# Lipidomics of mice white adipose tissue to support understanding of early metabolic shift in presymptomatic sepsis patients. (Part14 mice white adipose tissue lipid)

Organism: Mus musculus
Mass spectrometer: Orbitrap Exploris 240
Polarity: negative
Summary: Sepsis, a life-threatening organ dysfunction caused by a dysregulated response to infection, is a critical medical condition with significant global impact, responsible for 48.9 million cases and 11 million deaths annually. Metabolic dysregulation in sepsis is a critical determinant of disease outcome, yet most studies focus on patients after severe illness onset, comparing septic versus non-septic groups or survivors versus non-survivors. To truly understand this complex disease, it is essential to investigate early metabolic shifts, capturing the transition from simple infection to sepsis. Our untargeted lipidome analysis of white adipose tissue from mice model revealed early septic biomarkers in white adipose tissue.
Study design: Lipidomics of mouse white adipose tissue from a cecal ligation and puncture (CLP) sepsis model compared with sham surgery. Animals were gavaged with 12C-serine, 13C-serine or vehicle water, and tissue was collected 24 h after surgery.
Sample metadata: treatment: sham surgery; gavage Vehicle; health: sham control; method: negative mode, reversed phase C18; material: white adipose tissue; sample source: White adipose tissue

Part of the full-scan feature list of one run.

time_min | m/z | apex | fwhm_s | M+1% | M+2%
8.25 | 946.156 | 2.2e5 | 5 | - | -
8.25 | 995.548 | 2.0e5 | 6 | 72 | -
8.25 | 945.083 | 1.8e5 | 7 | 81 | -
8.25 | 918.206 | 1.5e5 | 7 | 77 | -
8.25 | 812.128 | 1.5e5 | 5 | 60 | -
8.25 | 933.168 | 1.3e5 | 5 | - | -
8.26 | 960.051 | 8.4e5 | 8 | 64 | 63
8.26 | 930.113 | 5.2e5 | 6 | 81 | -
8.26 | 970.082 | 4.5e5 | 8 | 58 | 32
8.26 | 969.085 | 4.2e5 | 8 | - | -
8.26 | 787.576 | 1.9e5 | 9 | - | -
8.26 | 928.564 | 1.5e5 | 8 | 165 | -
8.27 | 892.171 | 3.7e5 | 10 | - | -
8.27 | 844.466 | 2.3e5 | 10 | 42 | -
8.27 | 933.578 | 2.0e5 | 7 | - | -
8.27 | 1000.090 | 1.7e5 | 4 | - | -
8.28 | 958.054 | 6.4e5 | 7 | - | -
8.28 | 854.591 | 3.3e5 | 8 | 34 | -
8.28 | 984.087 | 1.7e5 | 6 | - | -
8.29 | 521.082 | 7.9e5 | 8 | 52 | 33
8.29 | 877.214 | 1.3e5 | 7 | 59 | -
8.30 | 782.495 | 3.3e5 | 7 | 46 | -
8.30 | 879.195 | 3.2e5 | 8 | 71 | 78
8.30 | 912.452 | 1.5e5 | 7 | - | -
8.31 | 1145.094 | 1.3e5 | 5 | 105 | -
8.32 | 810.565 | 4.0e5 | 10 | 54 | -
8.32 | 882.056 | 2.4e5 | 9 | - | -
8.32 | 820.183 | 1.5e5 | 14 | - | -
8.33 | 1086.130 | 2.0e5 | 16 | - | -
8.33 | 595.098 | 1.5e5 | 6 | 59 | 52
8.34 | 902.113 | 5.7e5 | 8 | 58 | 49
8.34 | 884.053 | 3.6e5 | 7 | 53 | 41
8.34 | 365.884 | 1.5e5 | 117 | - | -
8.34 | 822.185 | 1.3e5 | 6 | - | -
8.35 | 892.084 | 9.1e5 | 9 | 74 | 97
8.35 | 1087.127 | 2.4e5 | 7 | 59 | -
8.35 | 883.056 | 2.2e5 | 8 | - | -
8.35 | 821.187 | 1.5e5 | 7 | - | -
8.35 | 445.084 | 1.2e5 | 7 | 26 | -
8.37 | 793.169 | 2.0e5 | 6 | 66 | 88
8.37 | 1085.129 | 2.0e5 | 9 | - | -
8.38 | 814.500 | 4.1e5 | 9 | 44 | 14
8.38 | 876.469 | 2.5e5 | 8 | 55 | -
8.39 | 937.181 | 3.1e5 | 7 | 77 | 73
8.39 | 944.457 | 1.4e5 | 11 | 64 | -
8.40 | 854.061 | 1.4e5 | 7 | 59 | 53
8.41 | 862.092 | 1.3e5 | 8 | 69 | 78
8.43 | 852.063 | 1.2e5 | 8 | 72 | -
8.44 | 992.072 | 3.3e5 | 10 | 94 | 85
8.44 | 982.043 | 2.2e5 | 9 | 79 | 99
8.44 | 929.132 | 1.8e5 | 11 | 82 | -
8.44 | 963.123 | 1.2e5 | 10 | 89 | 81
8.45 | 893.156 | 6.1e5 | 14 | 83 | 79
8.45 | 1007.149 | 2.5e5 | 11 | 76 | 74
8.45 | 931.134 | 2.0e5 | 13 | - | -
8.49 | 817.157 | 2.2e5 | 9 | 71 | 69
8.50 | 727.108 | 1.3e5 | 10 | 59 | 41
8.50 | 954.050 | 1.2e5 | 11 | 64 | -
8.53 | 758.338 | 4.5e5 | 9 | 43 | 68
8.53 | 745.468 | 1.5e5 | 8 | 42 | -
8.54 | 748.309 | 9.1e5 | 8 | 40 | 97
8.54 | 752.305 | 3.2e5 | 9 | - | -
8.54 | 870.481 | 2.5e5 | 11 | 46 | 14
8.54 | 677.480 | 2.2e5 | 7 | 39 | -
8.55 | 953.122 | 3.3e5 | 7 | 89 | 89
8.56 | 808.510 | 3.7e5 | 10 | 50 | -
8.56 | 938.468 | 1.5e5 | 11 | 55 | -
8.57 | 1116.011 | 1.9e5 | 7 | 89 | -
8.57 | 956.120 | 1.7e5 | 6 | 51 | 18
8.59 | 1118.010 | 2.1e5 | 8 | 72 | 49
8.59 | 1097.087 | 1.9e5 | 8 | 98 | 85
8.59 | 812.543 | 1.8e5 | 10 | - | -
8.60 | 772.528 | 5.4e5 | 12 | 53 | 17
8.60 | 1107.980 | 3.2e5 | 18 | - | -
8.60 | 1105.982 | 2.2e5 | 18 | 92 | -
8.61 | 1109.978 | 1.9e5 | 19 | 63 | 32
8.73 | 1108.980 | 2.5e5 | 17 | - | -
8.73 | 209.834 | 2.1e5 | 74 | - | -
8.73 | 303.939 | 1.9e5 | 77 | - | -
8.76 | 852.063 | 1.6e5 | 14 | - | -
8.76 | 812.582 | 1.5e5 | 11 | 50 | 16
8.77 | 968.083 | 1.8e5 | 9 | 77 | 95
8.79 | 947.181 | 2.1e5 | 13 | - | -
8.79 | 1026.070 | 2.0e5 | 11 | 86 | 97
8.80 | 854.061 | 1.7e5 | 15 | 58 | 58
8.87 | 205.840 | 5.8e5 | 76 | - | -
8.89 | 709.551 | 2.1e5 | 9 | 44 | 13
8.93 | 816.575 | 6.2e5 | 11 | 51 | -
8.95 | 672.497 | 1.7e5 | 9 | - | -
8.96 | 1257.996 | 1.5e5 | 14 | - | -
8.97 | 1267.028 | 1.2e5 | 13 | - | -
8.99 | 929.131 | 1.3e5 | 7 | - | -
9.00 | 1268.026 | 1.7e5 | 11 | 74 | -
9.01 | 893.154 | 2.5e5 | 9 | - | -
9.01 | 1258.997 | 1.3e5 | 15 | - | -
9.01 | 799.329 | 1.2e5 | 11 | 69 | -
9.02 | 1085.128 | 1.2e6 | 10 | 100 | 101
9.02 | 703.496 | 6.4e5 | 7 | 40 | 11
9.02 | 771.483 | 4.2e5 | 7 | 44 | -
9.02 | 502.138 | 2.8e5 | 45 | - | -
9.02 | 894.156 | 2.5e5 | 7 | 86 | 43
9.02 | 257.819 | 2.0e5 | 74 | - | -
9.02 | 1013.088 | 1.7e5 | 9 | 91 | 98
9.02 | 702.500 | 1.6e5 | 8 | - | -
9.02 | 797.331 | 1.6e5 | 9 | - | -
9.02 | 803.105 | 1.5e5 | 7 | - | -
9.02 | 995.077 | 1.4e5 | 10 | - | -
9.02 | 804.105 | 1.4e5 | 7 | 59 | 44
9.02 | 828.361 | 1.3e5 | 8 | - | -
9.03 | 818.332 | 1.3e5 | 9 | 58 | 86
9.04 | 784.353 | 8.7e5 | 9 | 48 | 68
9.04 | 775.457 | 3.5e5 | 7 | 45 | 13
9.04 | 261.892 | 2.8e5 | 75 | - | -
9.04 | 203.087 | 1.7e5 | 17 | - | -
9.04 | 308.908 | 1.3e5 | 75 | - | -
9.04 | 1266.027 | 1.3e5 | 12 | - | -
9.05 | 852.470 | 3.9e5 | 10 | 47 | 15
9.05 | 920.457 | 2.6e5 | 9 | 51 | 20
9.05 | 779.322 | 2.5e5 | 9 | 37 | 17
9.05 | 858.487 | 1.9e5 | 9 | 46 | -
9.05 | 504.135 | 1.9e5 | 44 | - | -
9.06 | 790.500 | 6.7e5 | 9 | 43 | 13
9.06 | 492.109 | 1.8e5 | 39 | 28 | 108
9.07 | 219.845 | 7.9e5 | 118 | - | -
9.07 | 255.822 | 1.9e5 | 74 | - | -
9.07 | 1029.158 | 1.7e5 | 11 | - | -
9.08 | 461.116 | 1.4e5 | 13 | 46 | -
9.08 | 780.470 | 1.3e5 | 9 | 48 | -
9.10 | 854.591 | 2.7e5 | 10 | 57 | -
9.11 | 1026.159 | 4.2e5 | 12 | 87 | 70
9.12 | 1021.199 | 9.1e5 | 9 | 82 | 79
9.12 | 727.107 | 8.1e5 | 9 | 67 | 51
9.12 | 907.207 | 4.9e5 | 9 | 84 | 79
9.12 | 788.581 | 2.1e5 | 11 | - | -
9.12 | 674.275 | 1.4e5 | 9 | - | -
9.12 | 672.278 | 1.3e5 | 9 | - | -
9.13 | 943.184 | 4.5e5 | 9 | 85 | 106
9.13 | 970.203 | 4.5e5 | 9 | 96 | 82
9.13 | 977.171 | 3.9e5 | 8 | 96 | 77
9.13 | 1025.153 | 3.5e5 | 13 | - | -
9.13 | 843.585 | 1.6e5 | 10 | 47 | -
9.15 | 996.095 | 6.7e5 | 9 | 94 | 104
9.16 | 878.591 | 3.6e5 | 11 | 58 | -
9.21 | 752.523 | 2.1e5 | 9 | - | -
9.22 | 953.122 | 2.6e5 | 15 | 88 | 76
9.22 | 341.049 | 2.6e5 | 125 | - | -
9.24 | 221.842 | 5.3e5 | 119 | - | -
9.25 | 768.531 | 1.3e5 | 9 | 47 | 39
9.26 | 846.547 | 3.4e5 | 11 | 41 | 15
9.26 | 221.889 | 1.5e5 | 74 | - | -
9.26 | 816.516 | 1.4e5 | 15 | - | -
9.27 | 908.517 | 1.8e5 | 11 | 53 | -
9.32 | 207.837 | 5.8e5 | 115 | - | -
9.32 | 215.868 | 5.3e5 | 79 | - | -
9.32 | 229.920 | 3.3e5 | 114 | - | -
9.32 | 231.917 | 2.2e5 | 77 | - | -
9.32 | 776.323 | 1.6e5 | 11 | 41 | 41
9.35 | 352.853 | 1.6e5 | 3 | - | -
9.35 | 838.560 | 1.4e5 | 10 | 54 | 16
9.43 | 698.294 | 3.6e5 | 9 | 41 | 93
9.44 | 708.322 | 1.6e5 | 8 | 40 | 67
9.46 | 219.892 | 1.6e5 | 81 | - | -
9.53 | 1088.127 | 3.4e5 | 9 | - | -
9.54 | 570.846 | 1.2e5 | 112 | - | -
9.56 | 1085.128 | 4.8e5 | 10 | 109 | 106
9.57 | 966.208 | 2.6e5 | 9 | 38 | -
9.57 | 801.612 | 2.2e5 | 10 | - | -
9.57 | 936.213 | 1.5e5 | 10 | - | -
9.57 | 203.074 | 1.3e5 | 10 | - | -
9.57 | 1021.093 | 1.3e5 | 10 | - | -
9.58 | 203.087 | 3.8e5 | 11 | - | -
9.58 | 933.214 | 2.9e5 | 10 | 79 | -
9.58 | 728.523 | 2.8e5 | 8 | - | -
9.58 | 873.566 | 2.6e5 | 12 | 32 | -
9.58 | 1089.126 | 2.0e5 | 10 | - | -
9.58 | 1030.117 | 1.9e5 | 7 | 78 | 89
9.58 | 1005.218 | 1.8e5 | 8 | 61 | -
9.58 | 1002.520 | 1.8e5 | 12 | - | -
9.58 | 1004.216 | 1.5e5 | 7 | - | -
9.59 | 998.093 | 1.1e6 | 12 | 62 | -
9.59 | 202.079 | 9.9e5 | 12 | 10 | -
9.59 | 990.165 | 9.4e5 | 8 | 74 | 60
9.59 | 997.096 | 9.3e5 | 12 | - | -
9.59 | 960.079 | 8.8e5 | 10 | 78 | -
9.59 | 968.114 | 2.2e5 | 12 | 86 | -
9.59 | 889.248 | 1.4e5 | 8 | - | -
9.59 | 935.536 | 1.4e5 | 12 | - | -
9.60 | 977.171 | 5.2e5 | 10 | 70 | 70
9.60 | 994.183 | 2.6e5 | 10 | 81 | 86
9.60 | 973.197 | 2.0e5 | 10 | - | -
9.60 | 1022.096 | 1.9e5 | 9 | - | -
9.60 | 1020.091 | 1.3e5 | 13 | - | -
9.61 | 727.107 | 9.9e5 | 9 | 63 | 52
9.61 | 907.207 | 9.0e5 | 8 | 85 | 80
9.61 | 943.183 | 6.6e5 | 11 | 89 | 98
9.61 | 970.200 | 4.7e5 | 10 | 93 | 81
9.61 | 935.213 | 2.5e5 | 10 | - | -
9.61 | 794.547 | 1.7e5 | 12 | - | -
9.61 | 940.550 | 1.7e5 | 10 | 59 | -
9.62 | 1021.200 | 1.0e6 | 11 | 96 | 94
